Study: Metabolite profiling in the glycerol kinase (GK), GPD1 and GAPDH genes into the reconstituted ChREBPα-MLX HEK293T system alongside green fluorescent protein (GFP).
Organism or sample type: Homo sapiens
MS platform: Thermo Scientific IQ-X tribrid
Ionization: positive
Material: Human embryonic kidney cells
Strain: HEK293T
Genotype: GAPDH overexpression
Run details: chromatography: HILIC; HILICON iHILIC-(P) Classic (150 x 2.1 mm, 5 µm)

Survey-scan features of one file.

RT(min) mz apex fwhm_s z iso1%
7.96 120.102 1.3e5 5 - -
7.96 146.027 1.3e5 9 - -
7.96 235.634 9.7e4 6 - -
7.96 439.976 3.8e4 12 - -
7.96 150.076 3.7e4 6 - -
7.99 345.106 5.1e4 9 - -
7.99 366.025 4.6e4 16 - -
8.04 125.000 6.7e5 8 - -
8.04 733.272 5.9e5 5 - -
8.04 411.166 3.5e5 11 1 10
8.04 320.037 3.5e5 6 - -
8.04 405.096 3.4e5 6 - -
8.04 91.786 3.1e5 8 - -
8.04 183.417 2.8e5 8 - -
8.04 264.048 2.2e5 14 - -
8.04 431.119 2.1e5 6 - -
8.04 184.733 2.1e5 13 - -
8.04 407.116 2.0e5 6 - -
8.04 242.060 1.6e5 8 - -
8.06 184.061 7.0e5 11 - -
8.06 184.088 5.6e5 6 - -
8.06 367.161 2.9e5 8 - -
8.06 184.094 2.8e5 14 - -
8.06 91.784 2.7e5 8 - -
8.06 106.086 2.6e5 17 - -
8.06 367.112 1.9e5 8 - -
8.06 367.175 1.0e5 8 - -
8.06 130.061 8.6e4 6 - -
8.06 578.228 8.4e4 9 - -
8.06 195.058 6.2e4 8 - -
8.06 88.022 3.4e4 35 - -
8.09 184.050 1.5e5 14 - -
8.09 184.099 1.2e5 17 - -
8.09 186.053 1.0e5 9 - -
8.09 223.033 9.7e4 19 - -
8.09 254.019 8.9e4 11 - -
8.09 184.108 4.9e4 16 - -
8.09 276.156 4.6e4 13 - -
8.14 356.087 4.7e5 6 - -
8.14 184.058 4.5e5 6 - -
8.14 252.108 4.0e5 6 - -
8.14 442.051 3.4e5 6 - -
8.14 184.091 3.3e5 9 - -
8.14 395.162 3.1e5 19 1 16
8.14 394.043 2.4e5 6 - -
8.14 112.051 2.3e5 6 - -
8.14 363.077 2.3e5 6 - -
8.14 235.093 2.2e5 6 - -
8.14 199.017 2.1e5 6 - -
8.14 405.198 2.0e5 6 - -
8.14 491.158 1.9e5 6 - -
8.14 412.042 1.7e5 5 - -
8.14 250.998 1.5e5 6 - -
8.14 276.995 1.4e5 5 - -
8.14 306.264 1.3e5 6 - -
8.14 183.921 1.2e5 8 - -
8.14 451.096 9.6e4 5 - -
8.14 310.096 9.2e4 5 - -
8.14 258.984 8.1e4 6 - -
8.14 114.091 6.9e4 9 - -
8.14 147.113 6.3e4 8 - -
8.17 148.061 6.4e5 11 - -
8.17 129.066 6.0e5 6 - -
8.17 255.065 4.7e5 6 - -
8.17 389.122 4.5e5 8 - -
8.17 126.022 4.2e5 8 - -
8.17 120.102 3.6e5 14 - -
8.17 315.143 3.2e5 9 - -
8.17 70.065 3.2e5 10 - -
8.17 238.045 2.1e5 6 - -
8.17 296.117 2.0e5 6 - -
8.17 340.029 2.0e5 6 - -
8.17 182.081 1.6e5 9 - -
8.17 351.042 1.5e5 6 - -
8.17 218.114 1.5e5 16 - -
8.17 263.051 1.5e5 19 - -
8.17 72.081 1.5e5 26 - -
8.17 224.027 1.3e5 17 - -
8.17 202.180 1.2e5 11 - -
8.17 150.058 1.2e5 6 - -
8.17 111.055 8.8e4 13 - -
8.17 121.966 8.6e4 20 - -
8.17 172.116 7.9e4 11 - -
8.17 353.124 7.5e4 19 - -
8.17 133.105 7.4e4 14 - -
8.17 170.093 6.8e4 8 - -
8.17 136.076 5.0e4 6 - -
8.17 134.045 4.8e4 8 - -
8.17 302.064 4.7e4 10 - -
8.19 100.112 8.6e4 14 - -
8.19 110.071 5.1e4 11 - -
8.19 105.074 5.0e4 11 - -
8.22 325.044 1.5e5 6 - -
8.22 329.219 1.4e5 8 - -
8.22 336.123 1.4e5 6 - -
8.22 102.091 1.4e5 16 - -
8.22 113.071 1.3e5 10 - -
8.22 560.080 7.4e4 8 - -
8.22 115.087 7.0e4 11 - -
8.22 163.133 3.4e4 34 - -
8.25 260.053 6.1e5 6 - -
8.25 276.119 3.7e5 9 1 10
8.25 205.082 2.8e5 11 - -
8.25 191.066 2.4e5 6 - -
8.25 187.072 2.1e5 6 - -
8.25 333.177 2.0e5 6 - -
8.25 246.080 1.5e5 16 - -
8.25 272.172 1.1e5 11 - -
8.25 230.104 1.0e5 17 - -
8.25 136.590 1.0e5 11 - -
8.25 165.113 9.9e4 8 - -
8.25 228.113 6.5e4 12 - -
8.25 242.043 5.8e4 6 - -
8.25 112.087 4.8e4 14 - -
8.25 335.064 3.4e4 8 - -
8.25 291.120 3.4e4 11 - -
8.27 306.077 5.0e4 8 - -
8.30 791.156 3.3e5 9 1 14
8.33 646.045 5.9e5 6 1 18
8.33 184.066 5.1e5 12 - -
8.33 126.055 5.0e5 8 - -
8.33 322.107 4.7e5 6 - -
8.33 572.068 4.4e5 6 - -
8.33 305.081 3.7e5 9 - -
8.33 630.071 3.6e5 8 1 18
8.33 391.194 3.2e5 9 - -
8.33 238.092 2.5e5 6 - -
8.33 96.044 2.4e5 11 - -
8.33 425.045 2.4e5 11 - -
8.33 84.044 2.0e5 19 - -
8.33 98.060 1.8e5 8 - -
8.33 102.128 1.8e5 16 - -
8.33 284.053 1.7e5 9 - -
8.33 187.126 1.6e5 8 - -
8.33 296.065 1.6e5 9 - -
8.33 315.059 1.5e5 8 - -
8.33 95.060 1.4e5 14 - -
8.33 148.080 1.3e5 17 - -
8.33 212.165 1.3e5 16 - -
8.33 152.021 1.3e5 6 - -
8.33 131.082 1.2e5 8 - -
8.33 239.139 1.2e5 17 - -
8.33 100.039 9.8e4 11 - -
8.33 915.172 9.6e4 8 - -
8.33 152.025 9.5e4 6 - -
8.33 173.092 9.1e4 9 - -
8.33 248.032 8.9e4 9 - -
8.33 310.202 8.2e4 11 - -
8.33 127.050 7.5e4 9 - -
8.33 269.108 7.2e4 8 - -
8.33 249.064 7.0e4 11 - -
8.33 97.029 6.7e4 14 - -
8.35 415.123 2.6e5 7 - -
8.35 336.141 2.6e5 7 - -
8.35 342.079 1.5e5 7 - -
8.35 91.013 1.4e5 6 - -
8.37 195.017 4.6e5 9 - -
8.37 405.069 4.0e5 4 - -
8.37 325.103 4.0e5 8 - -
8.37 363.188 2.6e5 7 - -
8.37 114.068 2.4e5 14 - -
8.37 508.171 2.4e5 7 - -
8.37 235.093 1.9e5 12 - -
8.37 134.081 1.6e5 7 - -
8.37 393.145 1.3e5 9 - -
8.37 133.074 1.2e5 7 - -
8.37 115.063 1.1e5 7 - -
8.37 857.080 1.1e5 6 - -
8.37 606.146 1.0e5 4 - -
8.37 127.039 8.0e4 9 - -
8.37 260.186 7.8e4 9 - -
8.37 115.050 7.7e4 7 - -
8.37 141.066 7.4e4 31 - -
8.37 377.099 7.0e4 7 - -
8.37 283.123 6.8e4 7 - -
8.37 132.085 6.1e4 11 - -
8.37 140.071 6.1e4 9 - -
8.37 211.232 5.1e4 4 - -
8.37 109.076 4.7e4 15 - -
8.37 279.160 4.6e4 9 - -
8.37 157.097 4.2e4 12 - -
8.40 367.078 4.4e4 9 - -
8.45 262.104 7.0e5 6 1 4
8.45 199.181 6.9e5 11 - -
8.45 423.132 6.5e5 9 - -
8.45 231.988 5.8e5 6 - -
8.45 74.060 5.7e5 14 1 3
8.45 234.025 4.9e5 11 - -
8.45 170.058 4.8e5 6 - -
8.45 156.077 4.7e5 8 1 4
8.45 156.042 4.3e5 6 - -
8.45 257.042 4.2e5 5 - -
8.45 445.061 3.7e5 6 - -
8.45 367.140 3.5e5 6 - -
8.45 74.096 3.5e5 9 - -
8.45 194.085 3.5e5 8 - -
8.45 519.127 3.1e5 6 - -
8.45 244.166 3.1e5 6 - -
8.45 461.035 3.0e5 11 - -
8.45 208.170 2.9e5 9 - -
8.45 123.044 2.5e5 5 - -
8.45 190.107 2.4e5 6 - -
8.45 352.093 2.0e5 6 - -
8.45 329.194 2.0e5 6 - -
8.45 182.190 1.9e5 6 - -
8.45 88.076 1.9e5 9 - -
8.45 616.074 1.9e5 12 - -
8.45 479.247 1.8e5 6 - -
8.45 318.178 1.8e5 5 - -
8.45 246.080 1.8e5 8 - -
8.45 371.316 1.8e5 8 - -
8.45 672.072 1.7e5 5 - -
8.45 247.167 1.7e5 6 - -
8.45 296.117 1.7e5 6 - -
8.45 150.055 1.6e5 8 - -
8.45 123.040 1.6e5 6 - -
8.45 194.118 1.6e5 8 - -
8.45 130.086 1.5e5 8 - -
8.45 249.064 1.5e5 6 - -
8.45 306.264 1.4e5 8 - -
8.48 268.104 5.8e5 28 - -
8.48 277.140 4.3e5 8 - -
8.48 112.051 4.1e5 8 - -
8.48 162.113 3.9e5 9 - -
8.48 289.238 3.3e5 9 1 13
8.48 131.118 3.2e5 6 - -
8.48 104.107 3.1e5 8 - -
8.48 81.045 2.8e5 11 - -
8.48 298.097 1.9e5 8 - -
8.48 115.123 1.6e5 8 - -
8.48 103.087 1.4e5 11 - -
8.48 85.076 8.2e4 18 - -
8.48 204.123 6.0e4 9 - -
8.48 117.102 4.1e4 14 - -
8.48 218.150 3.8e4 8 - -
8.50 274.092 4.1e5 9 - -
8.50 322.107 2.4e5 8 1 11
8.50 292.103 2.1e5 9 - -
8.50 260.136 1.4e5 8 - -
8.50 282.119 1.2e5 8 - -
8.50 349.118 1.2e5 8 - -
8.50 347.168 9.9e4 8 - -
8.50 92.037 8.5e4 8 - -
8.50 291.119 8.2e4 6 - -
8.50 425.045 8.1e4 9 - -
8.50 222.030 7.5e4 9 - -
8.50 102.066 7.1e4 12 - -
8.50 120.102 6.8e4 9 - -
8.50 219.098 6.7e4 8 - -
8.50 132.083 6.3e4 15 - -
8.50 120.081 6.2e4 9 - -
8.50 194.154 6.1e4 11 - -
8.50 499.117 6.0e4 6 - -
8.50 123.079 5.4e4 9 - -
8.50 114.071 5.1e4 14 - -
8.50 321.130 4.9e4 6 - -
8.50 140.082 4.9e4 6 - -
8.50 180.087 4.7e4 6 - -
8.50 167.082 4.7e4 9 - -
8.50 179.049 4.4e4 11 - -
8.50 131.053 4.4e4 6 - -
8.50 185.092 4.1e4 9 - -
8.50 149.023 3.7e4 9 - -
8.50 179.064 3.5e4 9 - -
8.53 221.077 2.9e5 8 1 10
8.53 102.128 2.4e5 14 - -
8.53 192.033 2.0e5 16 - -
8.53 121.966 6.8e4 11 - -
8.53 469.107 6.4e4 6 - -
8.53 418.205 5.7e4 6 - -
8.53 146.027 5.7e4 16 - -
8.53 231.027 5.3e4 6 - -
8.55 98.984 5.2e5 8 - -
8.55 416.861 2.1e5 6 - -
8.55 196.961 2.1e5 6 - -
8.55 400.902 8.5e4 5 - -
8.55 173.021 7.8e4 8 - -
8.55 336.895 6.3e4 6 - -
8.55 349.055 5.8e4 6 - -
8.55 414.885 5.7e4 6 - -
8.55 261.120 5.0e4 8 - -
8.55 244.093 3.8e4 11 - -
8.58 248.088 2.5e5 11 1 10
8.58 279.048 1.4e5 8 - -
8.58 137.046 3.7e4 8 - -
8.58 613.161 3.5e4 12 - -
8.61 198.098 1.7e5 9 - -
8.63 855.068 3.5e5 6 1 31
8.63 305.081 9.0e4 11 - -
8.66 209.059 6.5e5 6 1 5
8.66 348.071 1.9e5 9 1 9
8.66 465.994 1.8e5 8 1 10
8.66 142.027 1.7e5 8 - -
8.66 233.043 1.2e5 8 - -
8.66 323.092 1.1e5 6 - -
8.66 450.020 1.1e5 8 - -
8.66 356.102 1.0e5 6 - -
8.66 393.145 7.3e4 8 - -
8.66 437.135 7.0e4 8 - -
8.66 645.961 6.9e4 6 - -
8.66 97.029 5.5e4 9 - -
8.66 639.126 5.3e4 8 - -
8.66 311.091 5.3e4 6 - -
8.66 107.008 4.2e4 8 - -
8.66 454.034 4.0e4 6 - -
8.66 107.011 3.7e4 8 - -
8.66 893.023 3.6e4 6 - -
8.71 263.124 4.9e5 8 1 10
8.71 291.119 8.8e4 9 - -
8.71 413.117 8.1e4 8 - -
8.71 156.066 3.7e4 11 - -
8.74 202.071 3.4e5 8 1 9
8.74 324.060 2.1e5 6 - -
8.74 187.072 1.0e5 6 - -
8.74 290.147 8.8e4 8 - -
8.74 112.051 6.4e4 6 - -
8.74 219.098 5.9e4 9 - -
8.74 200.092 4.6e4 6 - -
8.74 230.066 4.5e4 11 - -
8.74 319.162 4.5e4 6 - -
8.76 98.071 3.4e5 5 - -
8.82 258.111 5.9e5 8 1 8
8.82 162.113 2.1e5 14 - -
8.82 206.056 1.0e5 8 - -
8.82 204.124 6.3e4 8 - -
8.84 277.104 7.1e5 6 - -
8.84 268.104 6.8e5 6 1 10
8.84 102.128 6.7e5 38 1 7
8.84 74.097 4.5e5 6 - -
8.84 322.107 4.4e5 5 1 11
8.84 264.040 4.2e5 6 - -
8.84 109.029 4.0e5 6 - -
8.84 941.827 3.7e5 6 - -
8.84 367.118 3.7e5 6 - -
8.84 304.162 3.5e5 6 - -
8.84 250.094 3.4e5 13 1 12
8.84 941.910 3.3e5 6 - -
8.84 264.102 3.1e5 6 - -
8.84 233.114 2.8e5 6 - -
8.84 247.094 2.0e5 6 - -
8.84 941.743 2.0e5 6 3 110
8.84 190.108 2.0e5 14 - -
8.84 145.050 2.0e5 10 - -
8.84 349.118 2.0e5 6 1 17
8.84 178.054 1.7e5 5 - -
8.84 158.154 1.7e5 47 - -
8.84 942.245 1.6e5 8 - -
8.84 310.087 1.6e5 6 - -
8.84 298.993 1.5e5 5 - -
8.84 175.054 1.4e5 8 - -
8.84 869.455 1.3e5 10 - -
8.84 941.659 1.3e5 5 3 143
8.84 239.139 1.3e5 6 - -
8.84 246.080 1.2e5 8 - -
8.84 348.141 1.2e5 11 - -
8.84 450.166 1.2e5 5 - -
8.84 120.102 1.1e5 6 - -
8.84 172.116 1.1e5 6 - -
8.84 305.135 1.0e5 5 - -
8.84 148.080 1.0e5 13 - -
8.84 310.202 1.0e5 6 - -
8.84 306.264 1.0e5 6 - -
8.84 247.167 9.5e4 38 - -
8.84 451.168 9.3e4 13 - -
8.84 111.055 9.3e4 6 - -
8.84 262.140 9.2e4 6 - -
8.84 278.064 9.0e4 6 - -
8.84 260.186 8.8e4 6 - -
8.84 166.073 8.7e4 6 - -
8.84 283.020 8.7e4 6 - -
8.84 263.053 8.3e4 6 - -
8.84 869.610 7.7e4 6 - -
8.84 283.123 7.3e4 8 - -
8.84 250.988 7.2e4 5 - -
8.84 99.044 6.8e4 6 - -
8.84 942.160 6.8e4 13 - -
8.84 508.171 6.4e4 5 - -
8.84 166.098 6.0e4 38 - -
8.84 127.039 5.9e4 5 - -
8.84 346.021 5.8e4 5 - -
8.84 182.191 5.4e4 6 - -
8.84 279.159 5.2e4 6 - -
8.84 241.155 5.0e4 8 - -
8.84 260.053 4.7e4 11 - -
8.84 748.299 4.5e4 5 - -
8.84 173.056 4.5e4 11 - -
8.84 212.107 4.5e4 8 - -
8.84 110.060 4.5e4 6 - -
8.84 114.070 4.3e4 25 - -
8.84 100.039 4.2e4 239 - -
8.84 869.379 4.0e4 6 - -
8.84 136.076 3.9e4 42 - -
8.84 261.156 3.8e4 6 - -
8.84 212.083 3.8e4 35 - -
8.87 104.071 4.8e5 11 - -
8.90 338.077 1.9e5 9 - -
8.90 912.164 5.3e4 8 - -
8.92 103.087 1.0e5 6 - -
8.92 184.049 8.6e4 11 - -
8.92 85.076 7.4e4 14 - -
